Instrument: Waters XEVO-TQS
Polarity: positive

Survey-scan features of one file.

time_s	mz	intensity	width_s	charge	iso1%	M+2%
55	445.501	1.3e7	12	-	-	-
55	445.949	1.2e7	11	-	-	-
55	538.382	1.2e7	10	-	-	-
55	446.077	1.2e7	7	-	-	-
55	445.244	1.1e7	8	-	-	-
55	538.638	1.1e7	11	-	-	-
55	538.510	1.1e7	12	-	-	-
55	449.213	1.1e7	8	-	-	-
56	799.087	2.6e7	19	-	-	-
56	447.613	2.5e7	17	-	-	-
56	799.023	2.5e7	23	-	-	-
56	798.767	2.4e7	22	-	-	-
56	799.407	2.4e7	20	-	-	-
56	798.895	2.4e7	24	-	-	-
56	799.151	2.3e7	23	-	-	-
56	799.279	2.2e7	23	-	-	-
56	799.471	2.2e7	21	-	-	-
56	799.599	2.1e7	20	-	-	-
56	799.791	2.1e7	21	-	-	-
56	801.135	2.0e7	19	-	-	-
56	800.175	1.8e7	20	-	-	-
56	799.727	1.8e7	21	-	-	-
56	800.431	1.8e7	17	-	-	-
56	800.559	1.7e7	19	-	-	-
56	800.623	1.7e7	14	-	-	-
56	447.229	1.7e7	12	-	-	-
56	449.405	1.7e7	11	-	-	-
56	800.495	1.6e7	14	-	-	-
56	801.071	1.6e7	12	-	-	-
56	445.821	1.6e7	11	-	-	-
56	449.469	1.6e7	15	-	-	-
56	445.565	1.6e7	12	-	-	-
56	801.199	1.5e7	13	-	-	-
56	445.629	1.5e7	12	-	-	-
56	538.318	1.3e7	9	-	-	-
56	801.519	1.2e7	11	-	-	-
56	537.229	1.2e7	5	-	-	-
56	538.894	1.2e7	11	-	-	-
56	538.254	1.1e7	9	-	-	-
56	537.357	1.1e7	8	-	-	-
56	537.421	1.0e7	5	-	-	-
56	801.711	1.0e7	8	-	-	-
57	798.959	2.6e7	22	-	-	-
57	798.639	2.3e7	20	-	-	-
57	799.343	2.0e7	20	-	-	-
57	798.511	1.9e7	22	-	-	-
57	799.855	1.9e7	21	-	-	-
57	800.111	1.8e7	22	-	-	-
57	833.906	1.8e7	10	-	-	-
57	833.010	1.8e7	82	-	-	-
57	750.890	1.8e7	21	-	-	-
57	833.650	1.7e7	5	-	-	-
57	800.687	1.7e7	20	-	-	-
57	536.653	1.7e7	15	-	-	-
57	831.474	1.6e7	13	-	-	-
57	833.330	1.6e7	8	-	-	-
57	833.586	1.5e7	13	-	-	-
57	536.589	1.5e7	15	-	-	-
57	833.394	1.5e7	11	-	-	-
57	833.266	1.5e7	10	-	-	-
57	686.691	1.5e7	23	-	-	-
57	833.714	1.5e7	7	-	-	-
57	536.781	1.5e7	13	-	-	-
57	801.327	1.5e7	13	-	-	-
57	801.263	1.5e7	13	-	-	-
57	833.522	1.5e7	8	-	-	-
57	831.410	1.4e7	9	-	-	-
57	536.845	1.4e7	13	-	-	-
57	750.634	1.4e7	14	-	-	-
57	833.970	1.3e7	8	-	-	-
57	834.098	1.3e7	9	-	-	-
57	536.973	1.2e7	11	-	-	-
57	538.126	1.2e7	10	-	-	-
57	538.446	1.2e7	11	-	-	-
57	751.402	1.1e7	10	-	-	-
58	798.575	2.0e7	23	-	-	-
58	799.663	1.9e7	19	-	-	-
58	370.988	1.9e7	31	-	-	-
58	832.626	1.9e7	88	-	-	-
58	800.879	1.7e7	15	-	-	-
58	536.397	1.7e7	27	-	-	-
58	751.018	1.7e7	15	-	-	-
58	833.202	1.6e7	12	-	-	-
58	833.842	1.6e7	9	-	-	-
58	751.210	1.5e7	14	-	-	-
58	536.909	1.5e7	12	-	-	-
58	833.458	1.4e7	8	-	-	-
58	751.274	1.4e7	12	-	-	-
58	833.778	1.3e7	10	-	-	-
58	801.391	1.3e7	13	-	-	-
59	798.703	2.2e7	25	-	-	-
59	536.333	1.8e7	17	-	-	-
59	751.146	1.7e7	14	-	-	-
59	750.506	1.7e7	5	-	-	-
59	750.698	1.6e7	15	-	-	-
59	750.826	1.6e7	19	-	-	-
59	536.525	1.6e7	22	-	-	-
59	750.762	1.5e7	15	-	-	-
59	750.570	1.5e7	11	-	-	-
59	750.954	1.5e7	16	-	-	-
